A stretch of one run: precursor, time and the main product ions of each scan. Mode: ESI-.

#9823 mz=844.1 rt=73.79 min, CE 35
[
(593.1 999)
]

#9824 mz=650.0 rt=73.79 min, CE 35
[
(267.1 135)
(279.1 297)
(354.0 111)
(355.1 210)
(357.1 99)
(398.2 185)
(414.2 331)
(465.3 119)
(483.2 161)
(505.9 120)
(513.5 101)
(533.5 203)
(560.1 464)
(604.0 286)
(605.0 706)
(606.2 999)
(631.1 173)
(632.3 403)
]

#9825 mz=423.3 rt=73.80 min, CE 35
[
(255.2 999)
(377.2 23)
]

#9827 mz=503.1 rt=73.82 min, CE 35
[
(245.4 240)
(251.1 999)
(299.0 274)
(323.3 265)
(383.2 218)
(401.7 128)
(412.9 116)
(416.2 188)
(434.9 120)
(441.4 186)
(456.8 589)
(458.2 135)
(459.2 265)
(467.2 418)
(474.6 245)
(475.4 119)
(484.4 160)
(485.4 203)
]

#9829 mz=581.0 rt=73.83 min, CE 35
[
(169.1 183)
(231.1 152)
(242.6 192)
(281.1 963)
(319.0 273)
(329.3 109)
(330.3 112)
(331.0 611)
(381.2 999)
(431.1 459)
(489.3 299)
(501.6 203)
(511.2 139)
(512.4 166)
(534.0 121)
(537.2 190)
(562.2 350)
(563.5 282)
]

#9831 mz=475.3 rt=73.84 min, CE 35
[
(214.9 33)
(277.3 352)
(278.3 999)
(430.1 26)
(457.9 22)
]

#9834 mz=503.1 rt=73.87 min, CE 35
[
(204.0 583)
(221.0 317)
(241.0 301)
(251.2 969)
(299.3 999)
(341.2 486)
(365.5 455)
(397.6 324)
(413.2 394)
(415.2 757)
(423.2 300)
(442.9 523)
(456.2 327)
(457.0 709)
(470.5 587)
(484.4 377)
(485.5 876)
(489.2 328)
]

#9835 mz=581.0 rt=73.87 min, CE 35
[
(219.1 102)
(268.9 112)
(281.0 757)
(319.0 128)
(331.1 999)
(381.0 702)
(418.1 154)
(431.1 157)
(476.5 120)
(501.4 184)
(507.3 336)
(519.6 226)
(521.8 109)
(534.4 116)
(535.1 209)
(537.3 209)
(563.2 152)
(565.4 107)
]

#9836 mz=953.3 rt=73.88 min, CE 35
[
(326.0 195)
(353.9 136)
(400.9 290)
(531.4 179)
(549.2 133)
(581.2 278)
(597.2 560)
(701.1 199)
(756.4 288)
(757.3 751)
(759.2 103)
(763.3 203)
(777.0 999)
(868.0 123)
(905.2 500)
(909.2 207)
(932.1 103)
(935.2 455)
]

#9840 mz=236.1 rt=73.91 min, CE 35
[
(192.2 999)
(207.2 32)
(217.3 32)
(218.1 845)
]

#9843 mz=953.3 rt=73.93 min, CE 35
[
(340.2 90)
(401.4 48)
(454.2 49)
(531.2 85)
(579.2 64)
(581.3 95)
(597.1 366)
(701.1 78)
(741.0 74)
(755.7 146)
(756.5 212)
(757.2 999)
(759.3 200)
(777.3 439)
(811.1 153)
(829.3 66)
(905.1 170)
(935.2 212)
]

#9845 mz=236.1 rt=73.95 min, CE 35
[
(192.1 999)
(207.3 36)
(208.2 26)
(217.1 31)
(218.1 923)
]

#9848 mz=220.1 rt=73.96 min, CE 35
[
(205.2 999)
(220.1 33)
]

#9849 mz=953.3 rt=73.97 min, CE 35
[
(339.3 67)
(401.2 144)
(578.9 95)
(581.3 322)
(597.1 775)
(677.0 64)
(711.2 159)
(741.0 52)
(755.3 232)
(756.4 281)
(757.4 999)
(758.9 221)
(777.1 757)
(809.1 61)
(905.2 301)
(909.3 51)
(916.7 103)
(935.3 208)
]

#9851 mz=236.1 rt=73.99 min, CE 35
[
(192.0 993)
(207.1 29)
(218.1 999)
]

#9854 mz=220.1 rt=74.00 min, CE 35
[
(205.1 999)
(220.2 33)
]

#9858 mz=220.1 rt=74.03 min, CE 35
[
(205.1 999)
(220.1 38)
]

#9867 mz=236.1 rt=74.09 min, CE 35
[
(192.1 255)
(193.0 999)
(218.2 257)
(219.1 546)
]

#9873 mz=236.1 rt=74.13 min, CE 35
[
(192.2 454)
(193.1 999)
(218.1 397)
(219.1 611)
]

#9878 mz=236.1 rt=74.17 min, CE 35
[
(192.2 273)
(193.1 999)
(218.1 155)
(219.2 564)
]

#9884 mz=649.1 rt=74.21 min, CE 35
[
(256.3 24)
(269.3 23)
(355.3 29)
(503.1 56)
(558.4 47)
(571.0 22)
(587.5 39)
(589.6 25)
(592.1 22)
(603.2 47)
(605.2 999)
(607.1 53)
(611.6 31)
(648.9 41)
]

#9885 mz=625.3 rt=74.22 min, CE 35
[
(205.3 42)
(220.2 145)
(221.3 929)
(236.1 999)
(259.1 38)
(275.2 68)
(293.2 824)
(331.2 62)
(411.5 24)
(481.0 21)
(553.3 35)
(565.0 31)
(568.4 25)
(579.6 21)
(581.2 73)
(594.9 26)
(604.9 40)
(607.3 78)
]

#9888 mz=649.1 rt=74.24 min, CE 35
[
(390.5 33)
(469.3 23)
(565.1 23)
(572.2 22)
(586.4 28)
(602.5 20)
(604.2 31)
(605.3 999)
(630.5 49)
(631.4 56)
]

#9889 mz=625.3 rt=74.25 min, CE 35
[
(203.2 24)
(217.0 27)
(220.2 176)
(221.2 637)
(236.2 999)
(275.2 41)
(293.2 804)
(331.0 67)
(407.4 35)
(466.8 42)
(490.9 25)
(539.1 33)
(540.5 33)
(560.4 36)
(561.2 25)
(579.1 54)
(581.1 32)
(607.1 104)
]

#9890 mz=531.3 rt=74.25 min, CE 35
[
(249.2 867)
(253.1 108)
(281.1 49)
(331.1 50)
(381.1 25)
(485.1 999)
(487.1 33)
(493.5 27)
(496.3 65)
(511.1 21)
(513.2 38)
]

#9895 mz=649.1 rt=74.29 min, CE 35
[
(293.3 25)
(361.4 22)
(493.4 26)
(569.4 26)
(603.2 42)
(605.2 999)
(631.1 121)
]

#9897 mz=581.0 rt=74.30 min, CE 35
[
(169.0 277)
(281.0 561)
(319.1 318)
(327.3 371)
(331.1 999)
(373.9 199)
(381.1 997)
(419.2 209)
(431.1 341)
(459.4 199)
(481.5 194)
(507.1 235)
(513.3 262)
(519.5 201)
(521.3 222)
(534.2 370)
(536.4 183)
(563.3 305)
]

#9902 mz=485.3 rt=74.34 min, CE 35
[
(235.1 36)
(249.2 999)
(253.1 126)
(277.2 24)
(280.2 52)
(315.2 25)
(339.3 32)
(421.2 25)
(428.1 34)
(429.4 27)
(439.1 35)
(441.3 33)
(449.1 61)
(467.2 60)
(469.3 86)
(470.3 133)
(471.6 28)
]

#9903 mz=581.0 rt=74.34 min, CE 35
[
(219.2 187)
(225.0 215)
(269.1 260)
(281.0 999)
(298.2 183)
(331.0 756)
(381.1 809)
(431.2 208)
(475.5 310)
(509.5 170)
(512.0 240)
(519.5 366)
(521.6 256)
(534.3 461)
(537.4 300)
(545.1 360)
(562.1 526)
(563.0 240)
]

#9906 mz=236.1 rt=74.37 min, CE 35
[
(192.2 999)
(218.1 905)
]

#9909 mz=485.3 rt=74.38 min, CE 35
[
(234.9 31)
(249.2 999)
(253.0 174)
(421.6 40)
(427.7 28)
(429.3 24)
(441.3 34)
(449.3 61)
(462.7 29)
(467.2 49)
(469.3 92)
(470.4 49)
]

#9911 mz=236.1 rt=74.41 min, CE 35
[
(192.1 980)
(217.1 21)
(218.1 999)
]

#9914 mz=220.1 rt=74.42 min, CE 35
[
(205.1 999)
(220.2 27)
]

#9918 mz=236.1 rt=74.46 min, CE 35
[
(192.1 999)
(217.4 39)
(218.1 879)
]

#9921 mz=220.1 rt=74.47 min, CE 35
[
(205.1 999)
(220.3 25)
]

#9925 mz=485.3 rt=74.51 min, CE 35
[
(229.2 22)
(234.9 28)
(249.2 999)
(253.2 176)
(280.2 46)
(397.3 34)
(421.3 79)
(423.4 38)
(425.3 51)
(441.3 65)
(442.3 25)
(447.1 21)
(448.6 33)
(449.3 86)
(462.6 23)
(467.1 42)
(469.3 110)
(470.4 37)
]

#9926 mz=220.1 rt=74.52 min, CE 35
[
(205.1 999)
(220.1 45)
]

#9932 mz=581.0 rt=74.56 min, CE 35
[
(281.0 696)
(319.1 426)
(324.3 155)
(331.0 999)
(381.0 837)
(431.1 592)
(492.2 211)
(518.6 137)
(521.8 331)
(534.1 337)
(536.5 175)
(537.3 163)
(542.2 196)
(543.9 175)
(553.4 147)
(562.5 219)
(563.5 171)
(579.3 194)
]

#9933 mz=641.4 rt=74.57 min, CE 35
[
(211.2 32)
(387.6 20)
(595.3 27)
(605.4 28)
(623.4 999)
]

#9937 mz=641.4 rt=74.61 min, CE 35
[
(211.2 36)
(387.1 35)
(583.5 20)
(597.1 30)
(623.4 999)
(625.4 21)
]

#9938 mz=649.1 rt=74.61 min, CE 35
[
(243.0 37)
(317.1 45)
(443.1 63)
(445.1 68)
(459.2 58)
(467.6 84)
(533.3 60)
(577.2 65)
(589.4 69)
(590.8 103)
(591.7 59)
(592.5 51)
(604.6 158)
(606.0 999)
(606.6 64)
(612.1 132)
(631.5 229)
(632.5 36)
]

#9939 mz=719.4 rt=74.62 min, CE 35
[
(241.1 565)
(368.6 218)
(479.7 322)
(525.7 273)
(535.4 519)
(536.2 375)
(553.3 280)
(623.6 485)
(629.5 239)
(630.3 265)
(631.5 999)
(641.1 932)
(653.2 387)
(657.4 417)
(661.9 280)
(683.0 407)
(699.0 951)
(700.8 542)
]

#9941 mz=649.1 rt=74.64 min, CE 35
[
(521.4 25)
(588.9 34)
(603.1 46)
(605.1 999)
(631.6 33)
]

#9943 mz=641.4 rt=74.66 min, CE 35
[
(211.2 27)
(387.5 21)
(623.3 999)
]

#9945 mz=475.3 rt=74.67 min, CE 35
[
(277.2 999)
(431.2 29)
]

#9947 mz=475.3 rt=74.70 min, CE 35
[
(197.0 20)
(277.2 999)
]

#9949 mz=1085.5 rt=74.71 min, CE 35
[
(309.1 999)
(410.4 260)
(471.4 467)
(823.4 384)
(867.7 345)
(892.9 382)
(907.3 372)
(935.1 552)
(943.3 273)
(952.9 328)
(1007.5 601)
(1009.5 411)
(1025.4 302)
(1043.3 358)
(1055.1 994)
(1065.9 981)
(1067.2 912)
(1081.4 360)
]

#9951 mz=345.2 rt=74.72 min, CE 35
[
(100.9 81)
(159.1 67)
(160.9 635)
(183.1 999)
(188.1 62)
(225.2 114)
(243.2 64)
(270.7 64)
(281.0 282)
(283.5 71)
(284.1 51)
(299.2 65)
(301.0 150)
(308.7 84)
(309.5 84)
(324.9 57)
(327.2 925)
(329.0 49)
]

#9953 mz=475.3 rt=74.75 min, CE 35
[
(197.1 23)
(277.2 999)
]

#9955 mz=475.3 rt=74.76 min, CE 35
[
(197.0 26)
(277.3 691)
(278.2 999)
]

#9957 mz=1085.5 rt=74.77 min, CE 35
[
(309.2 457)
(644.1 81)
(707.4 62)
(744.1 81)
(811.3 272)
(887.4 260)
(921.1 119)
(923.4 219)
(936.6 326)
(939.7 189)
(1005.7 438)
(1007.5 94)
(1023.2 132)
(1036.8 257)
(1043.0 385)
(1055.0 176)
(1066.1 179)
(1067.3 999)
]

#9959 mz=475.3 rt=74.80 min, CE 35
[
(197.0 34)
(277.3 746)
(278.3 999)
]

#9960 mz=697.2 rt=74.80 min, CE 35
[
(280.2 155)
(295.1 90)
(323.2 162)
(340.8 125)
(341.5 224)
(393.5 82)
(395.2 87)
(457.2 249)
(485.6 98)
(489.4 157)
(501.3 999)
(503.1 106)
(521.1 982)
(537.3 91)
(551.3 210)
(651.3 123)
(653.3 519)
(679.2 175)
]

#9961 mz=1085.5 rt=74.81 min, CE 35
[
(492.1 154)
(907.0 118)
(909.7 169)
(961.2 366)
(1016.7 184)
(1022.1 134)
(1023.2 186)
(1040.9 161)
(1045.8 179)
(1049.3 486)
(1055.2 744)
(1063.6 224)
(1065.0 84)
(1065.8 186)
(1067.2 999)
]

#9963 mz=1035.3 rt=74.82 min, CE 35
[
(307.2 57)
(357.2 55)
(371.1 78)
(395.1 57)
(451.1 30)
(485.4 34)
(533.3 36)
(683.4 50)
(727.3 914)
(741.1 56)
(841.4 336)
(859.1 999)
(898.3 38)
(903.0 36)
(975.0 64)
(976.9 48)
(1003.0 36)
(1006.9 79)
]

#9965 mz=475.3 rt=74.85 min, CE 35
[
(197.1 30)
(277.3 504)
(278.2 999)
]

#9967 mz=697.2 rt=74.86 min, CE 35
[
(279.2 51)
(323.2 51)
(326.2 79)
(341.2 124)
(367.2 74)
(395.2 244)
(441.5 47)
(457.3 99)
(489.4 49)
(501.3 999)
(503.2 52)
(519.2 65)
(521.3 593)
(551.2 70)
(651.4 50)
(653.2 141)
(665.0 46)
(679.2 98)
]

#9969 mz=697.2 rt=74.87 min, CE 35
[
(277.1 92)
(280.1 91)
(339.0 88)
(341.1 217)
(395.1 243)
(417.4 64)
(458.2 103)
(490.2 202)
(501.3 999)
(502.2 726)
(521.2 479)
(522.3 421)
(552.1 112)
(609.7 107)
(653.3 181)
(654.2 90)
(679.5 88)
(680.5 97)
]

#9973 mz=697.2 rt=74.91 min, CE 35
[
(297.2 39)
(323.1 115)
(341.3 174)
(351.3 44)
(395.2 120)
(457.2 169)
(471.1 64)
(489.2 100)
(501.3 999)
(503.2 69)
(519.3 55)
(521.3 689)
(537.2 46)
(551.2 174)
(606.5 37)
(651.4 108)
(653.2 44)
(679.4 71)
]

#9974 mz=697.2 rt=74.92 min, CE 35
[
(323.4 237)
(339.0 139)
(340.7 234)
(341.3 149)
(395.1 316)
(416.9 139)
(457.3 131)
(501.3 999)
(502.3 658)
(503.2 125)
(519.2 213)
(520.2 180)
(521.3 341)
(522.3 413)
(537.2 92)
(551.4 88)
(654.2 157)
(679.2 342)
]

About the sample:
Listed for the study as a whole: Petroselinum crispum, blank sample
Acquired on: LTQ-FT (Thermo Fisher Scientific)
Sample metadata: cultivar: Paramount; treatment: greenhouse grown, 15N labeled; tissue: shoot; organism: Petroselinum crispum
Dataset: LC-MS analysis of parsley
Accession: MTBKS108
